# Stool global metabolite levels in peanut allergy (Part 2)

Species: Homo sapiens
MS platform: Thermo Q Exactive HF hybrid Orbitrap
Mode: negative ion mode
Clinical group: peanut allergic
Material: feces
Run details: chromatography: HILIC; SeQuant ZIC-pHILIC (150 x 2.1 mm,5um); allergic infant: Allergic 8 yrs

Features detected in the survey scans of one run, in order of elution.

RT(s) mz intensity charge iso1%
543 294.0845 8.6e4 - -
543 179.0345 7.7e4 - -
543 430.1568 7.6e4 - -
543 143.0344 5.0e4 - -
543 176.0564 4.3e4 - -
543 242.0515 4.1e4 - -
544 95.9791 7.4e4 - -
544 123.9014 5.6e4 - -
544 127.0394 4.2e4 - -
546 175.0608 9.6e4 - -
546 308.0986 4.3e4 - -
547 110.0237 6.8e4 - -
547 172.0247 6.5e4 - -
547 259.1187 6.0e4 - -
547 144.0658 5.5e4 - -
547 131.0900 5.3e4 - -
547 128.0346 4.7e4 - -
547 165.0553 4.7e4 - -
548 244.0937 1.9e5 - -
548 219.0507 1.1e5 - -
548 121.0288 9.4e4 - -
548 299.1501 8.4e4 - -
548 412.1461 4.1e4 - -
550 131.0706 7.7e4 - -
550 129.0550 6.9e4 - -
550 437.1776 4.5e4 - -
550 117.0548 4.3e4 - -
550 334.0951 4.2e4 - -
551 173.0563 1.3e5 - -
551 91.0391 9.3e4 - -
551 123.9011 7.6e4 - -
551 242.0667 7.3e4 - -
551 144.0660 7.1e4 - -
551 176.9968 6.0e4 - -
551 117.0185 4.9e4 - -
551 512.1821 4.9e4 - -
551 279.0721 4.9e4 - -
551 248.0596 4.5e4 - -
551 115.7745 4.3e4 - -
551 122.0240 4.3e4 - -
551 103.0389 4.2e4 - -
551 116.3680 4.1e4 - -
552 116.0930 2.7e5 - -
552 326.1094 1.3e5 - -
552 218.0350 7.6e4 - -
552 171.1387 6.6e4 - -
552 293.0686 6.3e4 - -
552 128.0347 5.4e4 - -
552 258.1821 5.1e4 - -
552 376.0921 5.1e4 - -
552 103.9980 4.4e4 - -
552 98.0238 4.3e4 - -
554 282.0844 1.2e5 - -
554 259.0724 1.0e5 - -
554 174.0769 4.9e4 - -
554 238.0578 4.2e4 - -
555 155.0014 2.1e5 - -
555 511.1778 2.1e5 - -
555 263.0581 2.1e5 1 5
555 131.0455 1.7e5 - -
555 210.0699 6.4e4 - -
555 129.0914 4.6e4 - -
555 131.0900 4.6e4 - -
555 213.0766 4.4e4 - -
557 104.9987 2.3e5 - -
557 105.0382 1.2e5 - -
557 121.0287 1.2e5 - -
557 176.9975 1.0e5 - -
557 222.0978 7.9e4 - -
557 159.0293 6.7e4 - -
557 347.0983 6.6e4 - -
557 177.0836 6.5e4 - -
557 349.1251 5.2e4 - -
557 171.0769 5.0e4 - -
557 153.0386 4.9e4 - -
557 165.0185 4.4e4 - -
558 115.0756 2.1e5 - -
558 165.0400 1.6e5 - -
558 90.9703 1.4e5 - -
558 215.0922 1.3e5 - -
558 154.0140 7.1e4 - -
558 129.0550 6.5e4 - -
558 365.1353 6.0e4 - -
560 275.0773 2.0e5 - -
560 173.0451 8.6e4 - -
560 216.0987 7.5e4 - -
560 272.0777 6.9e4 - -
560 148.0432 6.9e4 - -
560 193.0349 5.9e4 - -
560 373.1867 5.1e4 - -
560 125.0349 5.0e4 - -
560 186.0891 4.7e4 - -
560 361.1261 4.5e4 - -
561 295.1033 1.7e5 - -
561 96.9688 1.0e5 - -
561 177.0821 9.5e4 - -
561 91.0388 7.7e4 - -
561 380.1567 6.8e4 - -
561 180.0774 6.8e4 - -
561 307.0669 6.2e4 - -
